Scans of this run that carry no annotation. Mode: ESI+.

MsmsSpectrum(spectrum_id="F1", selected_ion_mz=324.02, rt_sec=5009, Mz=[178.1266,179.0018,180.1732,209.1470,210.1855,221.0893,222.2826,235.2419,249.2195,251.2177,263.9575,265.1386,266.0683,281.1923,282.2296,283.3295,305.3576,306.1947], RelativeIntensity=[7,11,11,7,15,9,7,11,7,18,79,50,13,9,17,8,48,100])

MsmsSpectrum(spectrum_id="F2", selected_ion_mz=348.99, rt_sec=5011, Mz=[179.0268,274.7929,288.9835,306.7059,330.2086,331.2577], RelativeIntensity=[39,31,100,40,27,40])

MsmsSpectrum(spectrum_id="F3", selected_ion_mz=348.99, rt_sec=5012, Mz=[133.0657,178.8568,190.9991,195.1845,217.2413,251.2728,261.1647,265.2536,267.3286,289.0582,291.1265,293.0678,299.1107,307.1727,313.2008,321.1904,331.2893,332.2865], RelativeIntensity=[34,16,9,16,13,11,14,16,23,55,14,10,14,12,23,11,100,25])

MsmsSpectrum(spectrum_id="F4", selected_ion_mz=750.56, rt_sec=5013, Mz=[183.9882,361.3221,364.2877,390.3371,392.4328,493.5005,609.6205,626.6974,627.7984,660.1630,673.8497,690.7819,691.7848,692.8599,707.6879,708.8063,732.7123,733.8880], RelativeIntensity=[5,26,18,100,9,2,9,38,3,3,2,5,3,3,14,2,24,3])

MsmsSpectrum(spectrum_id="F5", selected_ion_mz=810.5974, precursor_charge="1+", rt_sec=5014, Mz=[124.9998,146.9817,184.0731,605.5489,626.5842,627.5269,627.5948,750.5807,751.4942,751.6021], RelativeIntensity=[3,20,100,8,15,11,12,5,3,3])

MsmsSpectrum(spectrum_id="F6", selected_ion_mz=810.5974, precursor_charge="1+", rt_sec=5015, Mz=[183.9859,537.7827,551.6710,565.6926,627.7583,725.7703,750.7853,751.6931,752.6871,792.7787,793.7745], RelativeIntensity=[16,10,6,4,13,3,32,100,12,3,5])

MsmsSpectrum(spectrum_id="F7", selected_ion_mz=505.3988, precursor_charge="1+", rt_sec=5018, Mz=[179.1850,305.3586,311.2640,401.4035,423.7150,429.2942,431.5138,445.3836,447.3965,457.4256,461.4896,463.5199,469.5591,476.0014,487.5271,488.5536,496.4045,497.3887], RelativeIntensity=[8,8,11,12,11,17,10,48,33,8,9,9,18,8,100,44,11,34])

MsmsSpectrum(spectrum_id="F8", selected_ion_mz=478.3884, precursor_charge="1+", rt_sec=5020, Mz=[306.3556,347.4070,361.0853,393.1629,400.3829,402.4645,418.3526,419.3336,420.4151,433.3045,434.4464,436.4445,442.7368,443.4817,449.1597,460.5125,461.4919,469.7871], RelativeIntensity=[9,9,11,13,10,10,79,52,22,11,23,17,14,13,19,85,100,19])

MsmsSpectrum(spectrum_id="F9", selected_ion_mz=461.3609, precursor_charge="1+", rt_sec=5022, Mz=[83.0689,85.0797,99.0167,113.1072,141.1329,155.0717,255.1131,289.1049,303.1924,307.2724,321.2885,401.2474,403.2490,404.2664,405.3799,419.2471,443.4167,444.4096], RelativeIntensity=[8,39,26,9,69,34,9,100,58,40,27,20,39,13,11,14,49,18])

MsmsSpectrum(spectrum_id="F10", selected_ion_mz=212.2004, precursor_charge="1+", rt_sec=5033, Mz=[57.9442,82.0511,86.0587,100.1117,112.1295,123.0930,152.1278,152.9339,168.0090,170.0010,178.1810,189.1057,194.1358,195.1891], RelativeIntensity=[17,15,17,60,13,14,100,33,7,70,28,18,64,100])

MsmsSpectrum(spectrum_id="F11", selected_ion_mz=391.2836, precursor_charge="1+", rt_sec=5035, Mz=[71.0331,113.1009,148.9436,166.9264,261.0790,279.1096,373.3096], RelativeIntensity=[13,28,95,27,15,100,5])

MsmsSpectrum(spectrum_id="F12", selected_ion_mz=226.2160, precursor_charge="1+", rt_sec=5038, Mz=[69.0399,72.0275,88.1057,100.1093,123.1222,150.1673,154.1399,164.0130,166.0895,167.1645,180.0630,181.1426,184.0012,185.0482,198.1193,204.0854,208.2372,209.1606], RelativeIntensity=[7,28,7,9,3,5,5,6,40,31,15,25,5,15,17,3,100,13])

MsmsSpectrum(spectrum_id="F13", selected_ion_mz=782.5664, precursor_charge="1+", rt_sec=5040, Mz=[184.0319,509.5715,523.6292,599.7461,641.7858,723.6297,724.5641], RelativeIntensity=[15,3,3,20,2,100,6])

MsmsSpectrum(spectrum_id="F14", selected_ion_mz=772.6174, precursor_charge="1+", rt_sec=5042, Mz=[184.0709,369.2898,504.4063,508.4981,531.4740,560.5849,570.8191,609.8832,631.6613,649.6734,711.6461,713.6543,729.6761,730.6842,736.9475,753.8866,754.8888,755.7474], RelativeIntensity=[100,3,17,5,3,3,3,3,31,8,4,3,40,10,3,7,16,12])

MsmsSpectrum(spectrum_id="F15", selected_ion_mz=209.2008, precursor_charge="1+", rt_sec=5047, Mz=[100.1343,113.0357,118.9441,123.0170,135.0079,139.1159,149.0379,151.0059,153.1862,163.1450,165.2097,166.1523,167.1349,168.0043,173.1127,191.1956,191.9834], RelativeIntensity=[3,4,8,2,15,6,32,4,6,8,7,4,20,10,5,100,4])

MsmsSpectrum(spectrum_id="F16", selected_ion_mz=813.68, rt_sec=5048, Mz=[184.0468,529.4625,557.6928,571.6282,585.6343,631.6256,673.6497,691.6451,728.6814,729.5329,753.7455,754.6262,755.7133,756.7866,770.6804,771.6302,795.8632,796.9149], RelativeIntensity=[100,4,2,3,2,2,14,3,4,2,10,19,19,6,2,13,27,4])

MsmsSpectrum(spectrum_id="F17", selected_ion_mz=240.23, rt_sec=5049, Mz=[97.9472,123.0778,134.0487,140.0781,141.1140,152.1489,163.1575,180.0979,181.0617,181.9719,193.1675,194.1734,196.2057,199.0244,206.1770,209.0419,222.2096,223.1824], RelativeIntensity=[8,4,9,7,7,11,6,19,100,65,9,14,7,7,5,3,28,12])

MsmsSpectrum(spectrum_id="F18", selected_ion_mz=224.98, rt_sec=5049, Mz=[138.0003,161.9999,164.9225,166.9573,166.9786,179.0268,183.1127,184.9683,196.9657,197.0363,197.0804,207.9752,224.9788], RelativeIntensity=[2,1,1,10,1,3,1,1,1,1,1,1,100])

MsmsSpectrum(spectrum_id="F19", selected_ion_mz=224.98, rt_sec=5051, Mz=[85.1150,97.1310,107.1149,123.1131,141.0182,145.0283,147.1122,161.0652,163.9458,165.1571,169.2057,179.1021,182.9841,183.9583,189.1905,197.0530,207.1668,208.0933], RelativeIntensity=[6,9,4,16,5,3,4,6,6,10,4,91,13,14,4,7,100,6])

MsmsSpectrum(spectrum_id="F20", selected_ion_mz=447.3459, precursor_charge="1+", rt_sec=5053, Mz=[85.0246,99.0476,141.0564,148.9541,289.1071,307.1898,429.3330], RelativeIntensity=[29,18,84,8,100,35,4])

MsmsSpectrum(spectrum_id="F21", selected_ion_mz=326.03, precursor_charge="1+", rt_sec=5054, Mz=[166.1364,169.1845,182.0790,196.1254,220.0352,239.2366,242.1472,243.9776,253.2885,263.2076,265.1883,265.9953,267.0195,268.0973,290.2937,307.1732,308.3511,309.2650], RelativeIntensity=[7,6,6,8,8,9,6,7,5,7,12,100,33,11,11,9,74,13])

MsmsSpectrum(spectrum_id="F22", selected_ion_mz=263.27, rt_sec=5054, Mz=[132.1382,138.0002,162.0010,179.0267,205.0062,220.9752,222.9764,245.0959], RelativeIntensity=[100,3,2,5,12,8,33,2])

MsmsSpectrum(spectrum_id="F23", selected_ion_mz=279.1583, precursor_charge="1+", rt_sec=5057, Mz=[109.1011,132.9378,149.0232,201.0472,244.8335,251.8245,261.0587], RelativeIntensity=[41,22,100,41,23,22,40])

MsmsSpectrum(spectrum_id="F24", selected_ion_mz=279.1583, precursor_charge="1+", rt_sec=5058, Mz=[113.1270,132.1249,149.0132,167.1366,169.1791,201.2033,203.9500,205.1245,215.1090,234.2407,236.0734,237.2007,243.2612,251.2921,261.2194,269.0701], RelativeIntensity=[4,4,30,53,2,5,3,100,2,4,5,8,6,5,44,6])

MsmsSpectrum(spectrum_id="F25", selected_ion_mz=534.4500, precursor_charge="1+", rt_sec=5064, Mz=[291.2224,325.2435,346.2067,351.3580,399.4685,449.4131,457.2997,473.5663,474.4220,475.4453,476.3998,477.3734,488.5159,492.4713,499.4052,516.6022,517.4799,525.8962], RelativeIntensity=[18,12,12,16,15,34,21,15,41,41,26,15,16,15,26,73,100,24])

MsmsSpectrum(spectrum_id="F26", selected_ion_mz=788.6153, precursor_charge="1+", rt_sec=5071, Mz=[183.9813,184.9519,605.6792,647.6533,703.5458,729.5717,730.5872,745.7682,770.8500,771.6781], RelativeIntensity=[100,6,3,6,2,46,5,3,8,3])

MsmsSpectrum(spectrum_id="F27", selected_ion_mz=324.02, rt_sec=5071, Mz=[222.9764,264.0030,264.9868], RelativeIntensity=[19,41,100])

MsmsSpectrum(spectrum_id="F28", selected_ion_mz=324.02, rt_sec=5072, Mz=[114.0214,179.0884,180.0875,181.1481,198.1934,235.2824,238.1543,251.2344,260.2631,263.2584,264.2600,265.1001,266.1735,282.2879,295.9222,305.3097,306.3614,307.2792], RelativeIntensity=[9,14,9,8,8,9,9,8,8,13,84,72,7,20,20,38,100,34])

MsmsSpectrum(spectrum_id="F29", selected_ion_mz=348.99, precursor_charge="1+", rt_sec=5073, Mz=[91.9918,101.9482,109.1007,111.8665,133.9906,137.1346,139.0136,157.0769,164.9666,166.0428,235.1859,276.8969,288.9800], RelativeIntensity=[52,53,71,53,51,55,52,52,60,51,52,63,100])

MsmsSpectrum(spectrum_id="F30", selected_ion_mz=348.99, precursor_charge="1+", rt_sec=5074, Mz=[99.0729,163.0469,193.1660,205.0628,223.2399,250.2976,251.1301,261.2911,263.0934,277.2815,289.3351,291.1942,305.1877,307.0201,321.2268,330.3479,331.3094,332.1194], RelativeIntensity=[9,9,7,5,7,11,4,6,6,4,9,18,5,4,9,9,100,14])

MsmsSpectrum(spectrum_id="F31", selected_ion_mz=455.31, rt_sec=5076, Mz=[267.2029,279.2610,309.2473,315.2786,320.3282,329.3494,341.4039,395.3137,396.3531,397.4266,413.4640,416.4429,419.7497,425.7884,427.3436,437.4511,438.4384,447.3803], RelativeIntensity=[11,10,11,7,7,7,10,30,8,25,14,7,10,13,15,100,55,21])

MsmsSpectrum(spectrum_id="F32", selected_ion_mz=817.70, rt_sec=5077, Mz=[183.9930,184.9843,186.0316,329.0527,550.4429,561.5114,634.6832,676.6661,683.0958,694.7557,756.8663,757.6644,758.7354,759.6574,774.8401,775.7097,799.8875,800.8398], RelativeIntensity=[100,26,8,4,4,5,10,6,5,4,7,10,71,5,11,5,47,6])

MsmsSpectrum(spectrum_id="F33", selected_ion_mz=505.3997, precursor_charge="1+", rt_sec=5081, Mz=[295.0294,300.2773,347.2050,351.2433,359.3701,372.0827,417.2649,420.2184,445.1267,446.2966,447.3928,449.8868,457.3803,459.5512,465.2831,487.5256,488.5334,497.0919], RelativeIntensity=[6,7,6,6,6,6,11,11,45,18,21,6,6,8,6,100,44,28])

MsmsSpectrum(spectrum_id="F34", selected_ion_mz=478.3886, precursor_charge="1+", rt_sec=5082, Mz=[163.0583,360.0144,381.0351,393.1809,394.2371,403.3233,408.2014,418.3800,419.3135,420.2933,428.4034,432.2681,435.2182,436.3421,442.4288,446.7713,460.4239,461.3764], RelativeIntensity=[10,13,17,38,11,14,10,35,53,69,9,16,19,18,14,9,73,100])

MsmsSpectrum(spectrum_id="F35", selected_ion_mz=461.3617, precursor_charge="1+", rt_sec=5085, Mz=[113.1414,141.0809,149.0547,155.0916,289.1077,301.0838,303.2645,307.2882,321.3211,400.2893,401.2540,402.2459,403.3602,404.2574,415.4048,419.3919,425.4705,444.4999], RelativeIntensity=[6,63,13,61,100,6,61,50,21,5,19,5,48,6,6,7,15,27])

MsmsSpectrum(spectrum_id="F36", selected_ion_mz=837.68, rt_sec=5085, Mz=[146.9818,184.0728,654.6144,778.6068,837.6804], RelativeIntensity=[8,5,100,95,17])

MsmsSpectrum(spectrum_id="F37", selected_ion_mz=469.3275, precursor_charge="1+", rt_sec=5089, Mz=[170.9493,329.1602,330.2385,341.1043,367.0919,383.9981,387.2022,408.4165,409.2684,410.3685,411.1871,427.3204,430.3739,439.3774,451.3565,452.4731,453.7713,460.4471], RelativeIntensity=[7,100,18,5,4,9,6,4,34,12,5,6,5,6,51,54,5,5])

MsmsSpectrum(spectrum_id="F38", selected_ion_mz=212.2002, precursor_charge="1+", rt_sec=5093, Mz=[72.0450,85.1162,86.0620,112.9781,123.1659,131.0938,137.0661,138.0117,138.9518,140.0873,152.1475,166.1681,176.1326,194.1306,195.0040,195.9939], RelativeIntensity=[35,8,23,11,10,4,24,7,11,6,46,9,10,100,5,8])

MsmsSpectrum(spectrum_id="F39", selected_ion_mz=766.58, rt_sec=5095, Mz=[183.9904,406.3872,493.4746,495.5425,509.6740,521.6312,523.6954,526.5237,561.6854,577.8087,625.6686,681.6041,706.8000,707.6180,708.7323,723.5919,748.8415,749.7167], RelativeIntensity=[52,4,4,7,4,4,6,7,3,3,56,3,3,100,6,16,4,12])

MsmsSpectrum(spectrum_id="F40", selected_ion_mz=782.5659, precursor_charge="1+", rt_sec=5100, Mz=[124.9998,146.9817,184.0731,577.5182,599.4996,723.4875], RelativeIntensity=[3,26,100,13,18,4])

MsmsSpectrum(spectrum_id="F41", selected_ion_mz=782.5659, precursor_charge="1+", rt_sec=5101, Mz=[183.9641,509.5878,523.5760,537.6602,599.5847,722.7693,723.5934,724.6213], RelativeIntensity=[17,3,2,3,21,5,100,5])

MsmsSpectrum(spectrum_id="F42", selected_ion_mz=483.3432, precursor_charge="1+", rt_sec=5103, Mz=[241.1794,253.3176,255.0997,329.2185,343.2982,353.2848,398.0960,401.0749,409.2890,421.3882,423.1435,424.3872,425.1458,441.4414,464.6771,465.4043,466.4288,475.0256], RelativeIntensity=[13,13,16,17,20,15,35,15,15,13,41,17,24,14,22,100,70,26])

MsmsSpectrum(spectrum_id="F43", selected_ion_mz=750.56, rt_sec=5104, Mz=[184.1297,269.3229,361.2968,364.2240,365.0803,387.3472,390.3589,392.4540,576.5973,609.6927,626.7214,627.6655,665.6263,690.4916,707.6918,715.7203,732.6238,733.3684], RelativeIntensity=[3,3,19,19,3,10,100,9,3,8,60,8,3,5,8,3,23,3])

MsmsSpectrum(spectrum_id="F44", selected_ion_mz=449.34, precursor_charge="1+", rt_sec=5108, Mz=[85.0231,141.1048,142.1432,143.1527,179.1900,281.2947,289.1711,290.3316,291.1276,309.2572,347.2953,385.7251,389.2035,391.3550,393.3404,407.4807,413.3287,431.4791], RelativeIntensity=[13,25,37,5,9,6,10,23,28,22,6,7,27,30,10,8,9,100])

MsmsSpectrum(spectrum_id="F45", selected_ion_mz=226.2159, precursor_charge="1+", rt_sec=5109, Mz=[72.0062,86.1095,110.0177,125.0922,141.1448,147.0575,149.1396,150.0673,163.9970,166.1383,169.0966,180.0270,181.0098,184.1008,185.0267,194.2286,208.1813,209.1779], RelativeIntensity=[13,31,6,13,18,4,3,10,5,86,9,13,11,9,39,11,100,21])

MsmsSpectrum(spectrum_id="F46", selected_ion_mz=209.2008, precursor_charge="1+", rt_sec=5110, Mz=[85.0684,86.0342,100.1341,135.1432,137.1452,139.1052,149.1087,151.1399,153.1457,163.2014,166.0438,167.0321,168.1233,181.0328,182.1966,183.1608,191.2370,192.0189], RelativeIntensity=[6,6,5,9,7,26,26,15,14,5,31,31,12,12,10,10,100,22])

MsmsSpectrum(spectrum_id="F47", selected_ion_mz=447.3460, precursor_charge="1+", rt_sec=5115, Mz=[85.0363,99.0290,141.0170,148.9288,287.3599,289.0725,307.1672,429.3446,431.1087], RelativeIntensity=[21,16,79,7,3,100,34,4,2])

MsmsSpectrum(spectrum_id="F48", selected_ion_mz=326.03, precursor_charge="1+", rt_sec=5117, Mz=[192.9284,197.0039,223.1826,225.1299,240.9669,252.1811,264.2595,265.1069,266.0114,266.9211,268.1568,269.1999,273.1364,283.9647,293.1566,307.2428,308.3540,309.2932], RelativeIntensity=[8,7,9,12,6,9,8,9,100,24,14,6,17,23,8,70,65,35])

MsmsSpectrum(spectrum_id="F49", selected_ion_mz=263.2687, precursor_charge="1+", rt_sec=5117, Mz=[132.1382,138.0004,179.0258,204.9723,205.0064,220.9748,222.9765,245.2256], RelativeIntensity=[100,3,3,3,10,12,44,2])

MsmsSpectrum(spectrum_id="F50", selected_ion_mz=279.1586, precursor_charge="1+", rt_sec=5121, Mz=[97.0630,109.0915,127.1341,149.0269,155.0986,163.1764,163.8555,165.0528,166.9873,203.1692,205.1266,209.1997,219.1722,223.1973,233.2373,251.2880,261.2277,262.2489], RelativeIntensity=[7,5,5,42,4,4,4,4,50,5,100,6,10,12,9,7,54,5])

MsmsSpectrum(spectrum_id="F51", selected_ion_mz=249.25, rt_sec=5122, Mz=[118.0038,132.0610,160.0922,165.1654,203.2448,205.9431,231.2485,232.2263], RelativeIntensity=[25,100,3,2,4,4,10,4])

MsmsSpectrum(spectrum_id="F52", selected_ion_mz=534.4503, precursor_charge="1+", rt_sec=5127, Mz=[209.1994,323.3529,360.4396,404.9391,433.2842,446.1717,473.8878,474.5223,475.3308,476.2556,498.9497,499.5539,516.4872,517.3845,522.4934,525.3996,526.5243,528.5756], RelativeIntensity=[15,15,10,11,12,12,12,11,10,28,11,12,98,100,11,20,18,21])

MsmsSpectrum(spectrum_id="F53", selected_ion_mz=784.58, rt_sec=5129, Mz=[184.1109,185.0426,463.2824,500.4967,510.4708,559.5301,600.6121,601.6919,643.6207,661.7743,699.4229,724.7168,725.6179,726.6007,727.6453,741.7286,756.0242,767.1441], RelativeIntensity=[93,2,3,2,4,3,3,15,4,3,4,13,100,8,2,4,3,14])

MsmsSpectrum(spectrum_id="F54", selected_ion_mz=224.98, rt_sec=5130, Mz=[108.9043,138.0004,162.0002,164.9225,166.9573,179.0269,183.1120,184.9683,196.9660,197.0818,207.1503,207.9752,224.9789], RelativeIntensity=[1,3,1,1,11,2,1,1,2,1,1,1,100])

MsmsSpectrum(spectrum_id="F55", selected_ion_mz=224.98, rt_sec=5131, Mz=[97.1090,111.0011,112.9588,121.0011,125.0027,135.0354,139.0721,161.1815,164.0276,167.1963,168.1823,179.1674,183.0957,184.0439,196.1893,197.1824,207.1759,208.1231], RelativeIntensity=[6,6,5,10,4,4,11,4,16,23,7,100,14,23,4,6,98,10])

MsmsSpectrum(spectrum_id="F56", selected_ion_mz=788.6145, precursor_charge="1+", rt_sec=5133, Mz=[183.9964,184.9854,545.8248,560.6053,603.7032,605.6168,647.7245,728.9306,729.7065,730.6262,745.7291,770.0110,770.7878,771.7326], RelativeIntensity=[100,4,3,2,2,3,7,3,39,8,3,3,8,3])

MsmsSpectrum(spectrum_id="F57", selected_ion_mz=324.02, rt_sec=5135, Mz=[222.9764,264.0030,264.9868], RelativeIntensity=[19,44,100])

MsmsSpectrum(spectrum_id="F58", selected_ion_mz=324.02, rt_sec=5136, Mz=[99.1215,111.0649,167.1448,179.0780,180.0672,210.1765,227.2455,239.0757,247.1466,250.1747,263.0783,264.0842,265.0091,266.1330,281.7500,305.3337,306.3264,307.2317], RelativeIntensity=[9,17,8,6,15,11,7,9,11,9,9,47,25,25,28,20,100,40])

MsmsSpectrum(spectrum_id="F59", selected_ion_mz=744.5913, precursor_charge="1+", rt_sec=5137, Mz=[184.0361,462.4136,504.5038,553.6211,603.6412,621.6204,659.5781,684.7118,685.8246,726.7389,727.6812], RelativeIntensity=[98,2,9,3,100,4,2,5,4,13,9])

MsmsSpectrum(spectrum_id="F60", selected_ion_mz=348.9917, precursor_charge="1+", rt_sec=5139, Mz=[96.9700,147.1271,156.1582,229.9215,237.7453,288.9828,291.0119,337.2513], RelativeIntensity=[31,34,36,40,41,100,50,39])

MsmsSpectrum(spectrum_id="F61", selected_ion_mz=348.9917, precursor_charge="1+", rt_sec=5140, Mz=[133.1405,154.1793,177.1414,179.0431,242.0206,242.9932,250.0874,261.2689,265.1331,289.1788,291.0860,301.9279,303.1598,306.1229,307.2264,321.2928,331.3763,340.4020], RelativeIntensity=[8,7,5,9,6,5,4,6,10,19,22,4,4,9,16,9,100,11])

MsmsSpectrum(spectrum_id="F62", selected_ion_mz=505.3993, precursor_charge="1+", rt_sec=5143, Mz=[291.1028,295.2554,297.2606,362.1248,373.2354,408.0630,429.3341,443.8737,445.3231,446.4145,447.3975,462.5183,463.9952,469.5452,487.5141,488.4574,495.6888,496.9669], RelativeIntensity=[9,7,9,8,10,10,18,9,42,8,26,7,8,11,100,30,13,30])

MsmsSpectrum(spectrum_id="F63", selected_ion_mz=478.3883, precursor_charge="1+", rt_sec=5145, Mz=[390.2769,391.4181,393.3147,405.4016,416.4914,417.4747,418.4004,419.3270,420.2721,435.3874,437.2084,442.3781,443.4548,449.1400,450.3476,460.2856,461.4300,462.3482], RelativeIntensity=[11,11,18,14,12,10,26,36,44,11,16,21,21,15,25,80,100,17])

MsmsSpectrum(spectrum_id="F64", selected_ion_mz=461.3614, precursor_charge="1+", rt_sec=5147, Mz=[85.1089,99.1185,141.1480,149.0663,155.1808,288.3356,289.2726,303.3354,307.2171,321.3308,400.1765,401.3943,403.3340,405.3424,442.7849,443.4733,444.4833,453.0625], RelativeIntensity=[43,43,76,15,53,10,100,54,36,29,10,33,44,10,17,71,16,8])

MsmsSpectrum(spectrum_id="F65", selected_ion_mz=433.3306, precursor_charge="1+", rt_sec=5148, Mz=[98.9839,125.9830,127.9706,138.0633,149.0232,156.8773,177.8019,179.0261,184.8219,208.9533,210.9496,214.2558,221.1582,249.2597,305.7979,330.3104,361.9809,427.8138], RelativeIntensity=[100,7,6,6,68,7,5,14,6,12,17,6,6,5,8,6,8,6])

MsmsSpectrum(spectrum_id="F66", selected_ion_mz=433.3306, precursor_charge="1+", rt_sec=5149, Mz=[85.1195,127.0703,141.1667,149.0489,275.0987,289.1626,293.2932,301.9934,307.2560,321.0080,322.9945,373.2358,375.2771,376.2988,397.2987,415.3480,416.3411,424.2765], RelativeIntensity=[35,57,78,21,78,100,17,12,26,39,18,15,34,18,13,69,48,14])

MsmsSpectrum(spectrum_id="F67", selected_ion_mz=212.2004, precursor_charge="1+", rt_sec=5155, Mz=[72.0661,83.0840,86.1065,140.0535,152.1943,153.1619,166.1983,169.2157,170.1748,184.1678,194.2105,195.1065], RelativeIntensity=[28,16,25,8,45,8,15,9,51,4,100,40])

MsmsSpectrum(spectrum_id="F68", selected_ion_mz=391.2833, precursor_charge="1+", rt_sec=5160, Mz=[71.0751,113.0612,148.9669,167.0125,261.2354,279.1799,373.2997], RelativeIntensity=[12,28,100,24,6,94,3])

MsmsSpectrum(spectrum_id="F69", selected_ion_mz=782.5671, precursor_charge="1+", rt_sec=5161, Mz=[124.9996,146.9817,184.0730,577.5181,598.5500,599.4991,723.4870,782.5649], RelativeIntensity=[3,24,100,13,2,20,6,3])

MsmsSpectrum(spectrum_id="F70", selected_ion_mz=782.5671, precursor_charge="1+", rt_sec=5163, Mz=[184.0228,509.5413,537.7025,599.7053,641.7444,722.6832,723.6437,724.7891], RelativeIntensity=[14,3,4,17,2,6,100,6])

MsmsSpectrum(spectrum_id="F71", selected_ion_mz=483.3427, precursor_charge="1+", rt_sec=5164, Mz=[109.1010,182.2048,200.1430,272.7563,279.7981,329.1716,343.1877,357.9453,421.7528,449.8710,483.3431], RelativeIntensity=[4,3,3,3,3,10,6,3,3,3,100])

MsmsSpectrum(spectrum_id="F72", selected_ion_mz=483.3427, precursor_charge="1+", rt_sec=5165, Mz=[329.2982,343.3216,396.3299,398.1110,399.3838,401.2939,405.2336,409.3245,423.3643,424.3344,425.4100,437.4492,441.3806,447.4925,465.5148,466.4885,474.4635,475.2240], RelativeIntensity=[40,40,27,18,23,29,16,22,44,59,17,20,21,31,100,96,25,34])

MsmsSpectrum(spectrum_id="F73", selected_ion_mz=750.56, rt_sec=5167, Mz=[184.0446,269.2159,359.1149,361.3052,364.2911,387.3630,390.3373,392.2485,479.3990,509.2584,609.6851,626.6617,627.5635,691.5958,707.7366,731.9220,732.6274,733.5901], RelativeIntensity=[5,4,4,28,27,10,100,12,4,4,10,58,7,7,12,5,26,9])

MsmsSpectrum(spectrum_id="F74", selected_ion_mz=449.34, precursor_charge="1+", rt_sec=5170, Mz=[85.0236,141.0454,142.1176,179.0617,289.1014,290.2047,291.2083,293.1628,307.1956,309.3123,315.2900,333.2260,389.0888,391.3206,392.4451,405.3250,431.3645,432.2334], RelativeIntensity=[12,34,28,9,37,38,65,7,10,11,7,9,27,27,9,17,100,23])

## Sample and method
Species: Papio anubis
MS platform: LTQ Orbitrap Velos (Thermo Scientific)
This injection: material: fetal cardiac tissue
Project: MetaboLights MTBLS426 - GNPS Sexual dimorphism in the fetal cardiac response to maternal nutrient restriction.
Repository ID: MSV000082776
